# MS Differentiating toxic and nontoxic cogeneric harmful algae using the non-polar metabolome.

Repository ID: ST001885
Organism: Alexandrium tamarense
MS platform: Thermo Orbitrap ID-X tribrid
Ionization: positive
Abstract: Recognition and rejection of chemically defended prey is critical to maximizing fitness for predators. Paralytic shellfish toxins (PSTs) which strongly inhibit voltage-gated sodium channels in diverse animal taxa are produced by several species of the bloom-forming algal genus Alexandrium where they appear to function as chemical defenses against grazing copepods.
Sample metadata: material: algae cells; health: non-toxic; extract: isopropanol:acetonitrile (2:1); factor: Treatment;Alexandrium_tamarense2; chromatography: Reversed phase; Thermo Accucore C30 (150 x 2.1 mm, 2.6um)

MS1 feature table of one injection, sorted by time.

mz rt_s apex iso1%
660.556 305 4.4e6 47
589.502 305 3.0e6 23
615.498 305 2.7e6 45
644.561 305 1.6e6 45
597.488 305 1.5e6 44
313.274 305 1.3e6 21
628.551 305 8.3e5 38
650.572 305 7.7e5 46
255.174 305 6.8e5 19
1251.971 305 3.2e6 97
622.541 305 1.1e6 37
653.454 305 7.5e5 39
832.609 305 6.0e5 56
705.468 306 8.4e5 37
696.650 306 6.6e5 43
774.601 306 6.4e5 52
1024.724 307 7.5e5 67
1052.755 307 5.8e5 72
566.514 307 7.3e5 47
1142.823 308 6.4e5 56
663.496 308 3.7e6 47
1006.771 308 1.6e6 69
936.692 308 1.4e6 64
964.724 308 1.1e6 59
1020.786 308 1.1e6 60
1277.987 308 1.0e6 101
800.617 308 6.7e5 45
641.514 308 6.1e5 50
686.572 309 1.6e6 43
620.682 309 8.9e5 52
684.203 310 2.3e6 44
735.661 310 2.2e6 49
693.578 310 1.1e6 45
789.543 311 1.9e6 55
812.619 311 1.6e6 63
761.677 312 2.1e6 65
582.509 312 6.9e5 -
1263.737 312 6.0e5 62
1070.802 313 1.5e6 75
1014.739 313 1.3e6 81
629.523 313 8.4e5 41
587.465 313 6.0e5 -
1056.786 314 2.2e6 68
741.575 314 1.2e6 57
720.662 314 9.3e5 40
652.599 314 6.3e5 -
567.438 314 1.9e6 46
624.640 314 1.8e6 44
655.539 314 1.8e6 48
607.541 314 1.7e6 -
678.614 314 1.6e6 41
566.514 314 1.4e6 43
582.593 314 8.6e5 34
986.708 315 3.6e6 70
1068.669 315 2.2e6 66
521.457 315 2.1e6 29
882.624 315 9.4e5 47
1080.786 315 5.8e5 59
537.535 315 4.6e6 40
538.483 315 3.1e6 34
638.656 315 1.6e6 40
681.468 315 1.0e6 31
293.248 315 9.5e5 16
794.591 315 9.0e5 45
636.556 316 4.9e6 36
239.179 316 2.5e6 19
1010.708 316 1.9e6 75
629.454 316 1.2e6 44
588.499 316 9.3e5 46
652.532 316 7.4e5 53
589.494 316 6.2e5 -
257.190 317 3.3e6 19
1199.016 317 2.7e6 78
335.258 317 1.6e6 28
624.556 317 1.9e6 43
313.274 317 1.8e6 21
1500.029 317 9.1e5 139
874.677 317 8.0e5 72
1482.018 317 6.6e5 112
792.575 318 3.6e6 47
799.605 318 1.5e6 59
659.572 318 3.6e6 55
908.530 319 4.2e6 -
1522.011 319 1.2e6 129
681.554 319 9.2e5 40
912.539 319 2.3e6 39
931.520 319 2.0e6 71
1229.987 319 1.9e6 86
1088.833 319 1.9e6 68
1818.067 319 6.7e5 123
639.496 320 4.0e6 43
1010.658 320 2.2e6 73
617.514 320 1.0e6 33
662.572 320 9.7e5 49
599.503 320 9.3e5 45
704.630 320 9.0e5 44
954.596 320 7.3e5 68
746.677 320 6.8e5 -
765.543 321 9.6e5 76
1280.003 321 9.3e5 86
1253.987 321 8.8e5 90
646.577 321 2.2e6 50
788.619 321 1.1e6 68
589.494 321 5.7e5 -
564.535 323 1.2e6 34
627.640 323 5.9e5 56
314.277 323 2.5e6 -
719.594 323 1.8e6 41
924.693 323 1.3e6 58
1202.990 323 7.1e5 103
714.521 323 6.4e5 54
679.470 324 1.6e6 50
613.624 324 1.2e6 43
761.677 324 1.1e6 51
702.547 324 1.0e6 -
948.671 324 6.1e5 -
735.734 324 2.2e6 53
311.237 324 2.2e6 26
735.661 324 1.8e6 34
776.583 324 1.1e6 43
173.448 324 1.0e6 -
386.277 324 6.6e5 -
1566.039 325 1.8e6 -
907.522 325 3.5e6 74
928.533 325 3.1e6 32
924.525 325 3.0e6 -
1567.042 325 2.8e6 68
1012.637 325 1.3e6 67
962.708 325 1.1e6 52
1026.653 325 8.7e5 101
860.661 325 8.5e5 -
861.664 325 8.1e5 -
742.635 325 7.0e5 46
632.525 326 5.0e6 33
385.274 326 2.0e6 -
783.597 326 9.5e5 -
1333.028 326 9.4e5 -
1592.055 326 8.2e5 125
173.449 326 8.1e5 -
293.226 326 7.4e5 -
939.548 326 6.5e5 -
1325.063 326 4.8e6 93
649.519 328 4.2e6 54
923.553 328 1.9e6 64
693.614 328 1.9e6 49
1351.079 328 1.8e6 112
782.593 328 1.6e6 -
452.483 328 1.3e6 39
950.687 328 8.5e5 -
923.517 328 8.4e5 -
998.593 328 6.2e5 -
1330.018 328 4.6e6 95
705.486 328 1.4e6 -
779.565 328 1.1e6 60
644.561 328 9.6e5 56
768.650 328 6.6e5 -
936.692 328 6.5e5 82
764.640 329 6.6e5 63
754.635 329 6.3e5 -
1356.034 329 4.0e6 107
886.677 329 2.5e6 64
711.567 329 1.4e6 48
1353.085 329 1.1e6 43
719.630 330 1.2e6 46
706.489 330 7.0e5 -
593.456 330 4.0e6 39
1012.724 330 3.6e6 72
1082.802 330 1.7e6 69
1096.818 330 1.3e6 70
889.511 330 1.1e6 48
814.632 330 8.1e5 62
910.677 331 1.0e6 51
1040.755 331 8.8e5 71
956.755 331 7.8e5 86
757.499 331 6.5e5 46
970.771 331 5.8e5 91
1482.081 331 8.3e5 115
615.438 331 6.4e5 -
980.755 331 6.0e5 61
792.575 332 1.9e6 54
492.405 332 6.9e5 -
638.514 333 7.9e5 53
616.530 334 2.4e6 47
478.389 334 1.4e6 33
658.577 334 1.0e6 36
733.609 334 1.7e6 49
840.573 334 8.4e5 44
436.342 335 1.3e6 -
413.266 335 7.5e5 32
728.583 336 6.3e5 41
523.472 336 1.8e6 42
1098.985 336 1.2e6 65
631.452 336 6.5e5 40
635.522 337 6.8e5 49
630.567 337 6.3e5 41
558.509 337 3.6e6 36
483.516 337 1.1e6 -
583.633 338 1.2e6 -
1129.956 339 4.3e6 85
1125.000 339 8.5e5 65
